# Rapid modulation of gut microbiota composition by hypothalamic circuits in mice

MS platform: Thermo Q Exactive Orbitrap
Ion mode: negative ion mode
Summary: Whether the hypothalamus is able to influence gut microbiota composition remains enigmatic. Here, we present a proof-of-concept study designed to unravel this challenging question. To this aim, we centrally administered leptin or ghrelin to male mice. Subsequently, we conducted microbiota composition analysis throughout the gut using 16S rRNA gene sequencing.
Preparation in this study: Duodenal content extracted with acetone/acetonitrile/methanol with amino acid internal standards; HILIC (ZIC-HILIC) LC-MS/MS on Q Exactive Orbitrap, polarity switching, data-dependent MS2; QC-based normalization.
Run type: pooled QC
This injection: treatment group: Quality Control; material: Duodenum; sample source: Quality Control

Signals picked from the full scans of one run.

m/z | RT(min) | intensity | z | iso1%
68.9958 | 28.25 | 9.5e5 | - | -
91.0044 | 28.41 | 1.4e8 | 1 | 0
61.9883 | 28.46 | 9.8e6 | - | -
92.0076 | 28.46 | 3.3e6 | - | -
61.9883 | 28.68 | 9.3e6 | - | -
89.0251 | 28.73 | 1.4e6 | - | -
133.0155 | 28.73 | 1.0e6 | - | -
92.0078 | 28.84 | 2.9e6 | - | -
91.0017 | 28.84 | 1.0e6 | - | -
162.8402 | 28.89 | 8.6e6 | - | -
164.8371 | 28.89 | 2.7e6 | 1 | 3
255.8221 | 28.89 | 1.1e6 | - | -
68.9958 | 28.89 | 9.9e5 | - | -
160.8431 | 29.15 | 9.0e6 | - | -
89.0251 | 29.15 | 1.3e6 | - | -
61.9883 | 29.21 | 9.5e6 | 1 | 0
133.0155 | 29.26 | 1.2e6 | - | -
91.0044 | 29.37 | 1.2e8 | - | -
164.8376 | 29.37 | 2.1e6 | - | -
86.0001 | 29.47 | 1.1e6 | - | -
68.9958 | 29.53 | 1.0e6 | - | -
80.9753 | 29.53 | 9.5e5 | - | -
133.0155 | 29.58 | 1.3e6 | - | -
61.9883 | 29.63 | 9.4e6 | - | -
164.8376 | 29.63 | 1.8e6 | - | -
86.0001 | 29.90 | 1.1e6 | - | -
80.9752 | 29.96 | 1.1e6 | - | -
68.9958 | 30.28 | 1.1e6 | - | -
149.9956 | 30.33 | 5.4e6 | - | -
126.9372 | 30.33 | 1.3e6 | - | -
80.9752 | 30.33 | 1.1e6 | - | -
133.0155 | 30.49 | 1.2e6 | - | -
61.9883 | 30.60 | 8.1e6 | - | -
86.0001 | 30.76 | 1.4e6 | - | -
68.9955 | 30.76 | 9.8e5 | - | -
119.9482 | 30.87 | 2.4e6 | - | -
80.9752 | 30.87 | 1.0e6 | 1 | 2
160.8431 | 30.92 | 4.1e6 | - | -
91.0044 | 30.97 | 8.5e7 | - | -
133.0155 | 30.97 | 1.3e6 | - | -
80.9752 | 31.03 | 1.1e6 | 1 | 1
68.9958 | 31.19 | 1.2e6 | - | -
61.9882 | 31.30 | 8.7e6 | - | -
86.0001 | 31.46 | 1.5e6 | - | -
80.9752 | 31.52 | 1.0e6 | - | -
61.9883 | 31.57 | 8.7e6 | - | -
86.0001 | 31.68 | 1.4e6 | - | -
91.0044 | 31.73 | 8.3e7 | 1 | 0
133.0157 | 31.73 | 1.2e6 | - | -
80.9752 | 31.73 | 1.1e6 | - | -
68.9958 | 32.00 | 1.1e6 | - | -
133.0155 | 32.38 | 1.3e6 | - | -
61.9883 | 32.49 | 9.2e6 | - | -
132.8691 | 32.54 | 9.9e5 | - | -
132.8691 | 32.86 | 9.7e5 | - | -
